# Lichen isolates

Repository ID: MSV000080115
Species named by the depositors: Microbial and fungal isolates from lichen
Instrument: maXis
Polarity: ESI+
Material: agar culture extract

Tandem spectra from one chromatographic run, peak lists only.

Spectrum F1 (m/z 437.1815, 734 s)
MAJOR, > 33 % at m/z 131.9573; 259.0743; 285.2400; 303.1127; 359.0565; 366.8678; 397.1906; 420.1922; 421.3662; 433.2542; 435.0541.

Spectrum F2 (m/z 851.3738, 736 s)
MAJOR, > 33 % at m/z 437.1909; 438.1925.
MODERATE, 8–33 % at m/z 439.1958; 766.6857.
MINOR, ≤ 8 % at m/z 203.0598; 262.9552; 327.0943; 370.3180; 428.9022; 436.4205; 438.2456; 495.0715; 651.9708; 653.6794; 673.0206; 726.0325; 729.3453; 785.8562.

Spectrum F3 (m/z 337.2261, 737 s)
MAJOR, > 33 % at m/z 239.1623.
MODERATE, 8–33 % at m/z 48.9572; 122.0601; 125.8694; 127.0378; 129.0490; 184.8848; 240.1591; 264.1604; 278.2671; 299.6843; 335.1672.

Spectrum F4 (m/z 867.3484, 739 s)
MAJOR, > 33 % at m/z 453.1660.
MODERATE, 8–33 % at m/z 454.1704; 455.1661.
MINOR, ≤ 8 % at m/z 158.9678; 316.7065; 318.9135; 324.7766; 342.3805; 359.1616; 377.6891; 381.3844; 417.1250; 451.3770; 453.2746; 454.1013; 456.1625; 458.1907; 533.9683.

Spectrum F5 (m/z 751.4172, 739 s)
MAJOR, > 33 % at m/z 337.2347; 437.1894.
MODERATE, 8–33 % at m/z 338.2375; 438.1938; 439.1970.
MINOR, ≤ 8 % at m/z 187.0705; 208.8812; 300.3015; 331.8197; 332.9482; 335.3277; 336.3161; 339.1729; 339.2437; 423.8347; 441.3407; 633.7882; 729.4473.

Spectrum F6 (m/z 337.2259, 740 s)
MAJOR, > 33 % at m/z 153.8600; 164.9301; 239.1646; 244.0677; 255.2567; 263.9698; 265.9104; 283.1426; 311.1348; 318.3559; 323.0824.
MODERATE, 8–33 % at m/z 335.2219.

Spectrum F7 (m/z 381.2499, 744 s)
MAJOR, > 33 % at m/z 63.9111; 151.0709; 166.8788; 171.0661; 177.0889; 225.0953; 258.1431; 323.2475; 335.8681; 345.6558.
MODERATE, 8–33 % at m/z 181.0226.

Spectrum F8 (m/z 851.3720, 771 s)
MAJOR, > 33 % at m/z 437.1923.
MODERATE, 8–33 % at m/z 438.1942; 439.1998.
MINOR, ≤ 8 % at m/z 134.9992; 158.9650; 227.9643; 240.9924; 313.0541; 334.1510; 382.3757; 433.2406; 434.0281; 441.4543; 617.7009; 656.0214; 682.0444; 759.1090; 759.2407.

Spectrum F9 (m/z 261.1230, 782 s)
MAJOR, > 33 % at m/z 115.9574; 128.9431; 142.0482; 143.0581; 154.8098; 155.0997; 158.9933; 166.1366; 174.9737; 200.1522; 206.0807; 207.0963; 221.9501; 222.9267; 231.0741; 235.0876; 236.1147; 245.0612.

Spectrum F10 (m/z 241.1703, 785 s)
MAJOR, > 33 % at m/z 105.9341; 111.0378; 127.1095; 130.8869; 161.9629; 179.9872; 185.0910; 200.2050; 203.1078; 239.0222; 239.1595.
MODERATE, 8–33 % at m/z 239.0853.

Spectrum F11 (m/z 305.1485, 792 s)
MAJOR, > 33 % at m/z 303.1414.
MODERATE, 8–33 % at m/z 106.0901; 206.9756; 239.1660; 249.7348; 251.9603; 256.2340.
MINOR, ≤ 8 % at m/z 176.9774; 202.8954; 228.8974; 236.9071; 252.7350; 276.7191; 281.1035; 282.8749; 285.2768; 301.9146; 303.3020.

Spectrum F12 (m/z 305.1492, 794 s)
MAJOR, > 33 % at m/z 303.1374.
MODERATE, 8–33 % at m/z 127.1054; 143.8590; 161.0729; 162.9934; 181.9154; 198.9094; 217.8708; 223.8785; 242.1688; 249.9167; 259.1738; 262.0205; 262.8524; 277.1334; 284.2594; 285.1158; 285.8691.

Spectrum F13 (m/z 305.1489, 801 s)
MAJOR, > 33 % at m/z 68.0199; 95.0540; 154.8220; 157.1787; 171.1351; 209.8693; 211.0272; 213.0356; 215.0507; 217.9706; 222.7957; 238.9458; 246.9840; 250.2888; 286.8558; 286.9300; 302.7419; 303.1344.

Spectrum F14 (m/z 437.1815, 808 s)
MAJOR, > 33 % at m/z 161.1208; 163.9016; 198.9541; 213.8934; 237.7626; 275.1684; 283.1561; 301.0852; 303.1246; 320.8790; 337.1455; 342.8745; 358.3438; 376.8273; 412.2656; 421.3532; 422.3653; 426.2232.

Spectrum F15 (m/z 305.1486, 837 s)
MAJOR, > 33 % at m/z 69.0082; 103.8974; 142.9694; 185.1451; 189.8353; 193.2068; 252.8103; 263.7397; 285.2661; 288.1543; 303.1429.

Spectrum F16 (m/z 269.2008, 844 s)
MAJOR, > 33 % at m/z 70.0155; 123.1222; 221.7684; 229.1530; 245.1912; 245.9990; 249.0490; 252.9560.

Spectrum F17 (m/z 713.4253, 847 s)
MAJOR, > 33 % at m/z 215.0916; 222.1219; 337.7893; 353.3805; 371.8637; 372.2553; 374.1664; 447.9012; 453.0931; 474.1168; 476.8206; 483.1522; 572.4542; 575.4344; 575.5089; 625.2150; 636.3323; 677.4903.

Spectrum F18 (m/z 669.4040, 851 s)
MAJOR, > 33 % at m/z 669.4140.
MODERATE, 8–33 % at m/z 399.8995.
MINOR, ≤ 8 % at m/z 121.0046; 226.9497; 254.9447; 282.1617; 306.9320; 333.9436; 371.1721; 491.5034; 500.9739; 528.3894; 570.9010; 584.0204; 611.7347; 645.8046; 657.7253; 660.8837.

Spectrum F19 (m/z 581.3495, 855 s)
MAJOR, > 33 % at m/z 118.9747; 135.0038; 156.0723; 199.8024; 211.0323; 237.1547; 265.9485; 287.1551; 311.9215; 317.3723; 317.9327; 337.1264; 391.1908; 459.1277; 514.8612; 541.4164; 578.3247; 579.0333.

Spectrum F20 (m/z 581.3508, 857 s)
MAJOR, > 33 % at m/z 142.0357; 155.0645; 158.8246; 180.9069; 195.0121; 265.1413; 270.3064; 298.8474; 344.3238; 403.8417; 410.4926; 468.8645; 501.2637; 512.1102; 525.5568; 526.1684; 548.3207; 578.3657.

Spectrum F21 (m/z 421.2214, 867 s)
MAJOR, > 33 % at m/z 75.0012; 127.1502; 136.8723; 146.9841; 161.1158; 195.0710; 200.1041; 203.0458; 215.1382; 227.1243; 321.1462; 337.1017; 337.1419; 337.3210; 343.1289; 351.1464; 384.6530; 419.1842.

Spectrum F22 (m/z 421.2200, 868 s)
MAJOR, > 33 % at m/z 149.0252; 321.1501; 325.3871; 384.7000; 419.1803.
MODERATE, 8–33 % at m/z 162.1330; 184.9534; 265.9593; 275.1718; 288.9327; 296.0384; 306.1801; 312.9352; 317.1498; 353.1110; 353.2644; 374.3010; 419.3154.

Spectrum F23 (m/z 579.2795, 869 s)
MAJOR, > 33 % at m/z 301.1401.
MODERATE, 8–33 % at m/z 165.0121; 289.9249; 299.1617; 300.1766; 302.1467; 489.1335; 577.4604.
MINOR, ≤ 8 % at m/z 303.2200; 306.8980; 319.1731; 323.0254; 373.7775; 377.0168; 391.7945; 498.0437; 541.3717; 577.3721.

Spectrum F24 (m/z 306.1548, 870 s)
MAJOR, > 33 % at m/z 149.0236; 149.8913; 169.0582; 173.1195; 193.0136; 199.1703; 209.8662; 264.3321; 298.2804; 304.1805.

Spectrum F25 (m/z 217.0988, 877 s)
MAJOR, > 33 % at m/z 121.1496; 136.8725; 147.1168; 149.0253; 158.1135; 161.1336; 163.1358; 171.9930; 176.1261; 177.1154; 183.1094; 187.0791; 197.0835; 205.0448; 215.1287.

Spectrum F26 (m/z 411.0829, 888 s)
MAJOR, > 33 % at m/z 158.9853; 159.0932; 197.1751; 201.2457; 255.9183; 320.2192; 329.8574; 331.1383; 343.1390; 351.2503; 356.3455; 362.8866; 371.1072; 371.1600; 393.2015; 405.1470; 405.4315; 408.7566.

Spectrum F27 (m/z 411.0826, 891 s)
MAJOR, > 33 % at m/z 163.1610; 164.8893; 182.1972; 228.9998; 229.7746; 243.0304; 247.1559; 272.0768; 287.8375; 291.0374; 295.6840; 307.7632; 348.1391; 349.3620; 381.7269; 392.9889; 393.3718; 406.7596.

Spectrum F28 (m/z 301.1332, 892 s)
MAJOR, > 33 % at m/z 245.0738; 281.0488; 282.0535; 283.0535; 299.0615.
MODERATE, 8–33 % at m/z 86.1078; 107.0825; 132.0212; 154.1762; 159.8046; 184.8817; 203.9286; 208.0507; 235.9919; 245.1074; 265.0294; 266.9890; 280.8964.

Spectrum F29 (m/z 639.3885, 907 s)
MAJOR, > 33 % at m/z 175.8645; 228.9577; 252.8838; 286.9940; 302.1465; 315.0831; 339.9766; 426.7537; 430.9208; 442.2952; 469.9436; 544.4000; 553.3015; 567.3365; 578.3886; 579.3895; 617.5740; 619.2717.

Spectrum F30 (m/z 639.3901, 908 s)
MAJOR, > 33 % at m/z 137.1264; 228.1336; 271.1425; 298.2398; 365.1320; 404.9120; 447.8638; 463.4002; 518.9996; 526.6819; 553.2994; 559.9423; 567.3517; 582.3406; 609.9172; 612.4809; 612.5695; 637.3892.
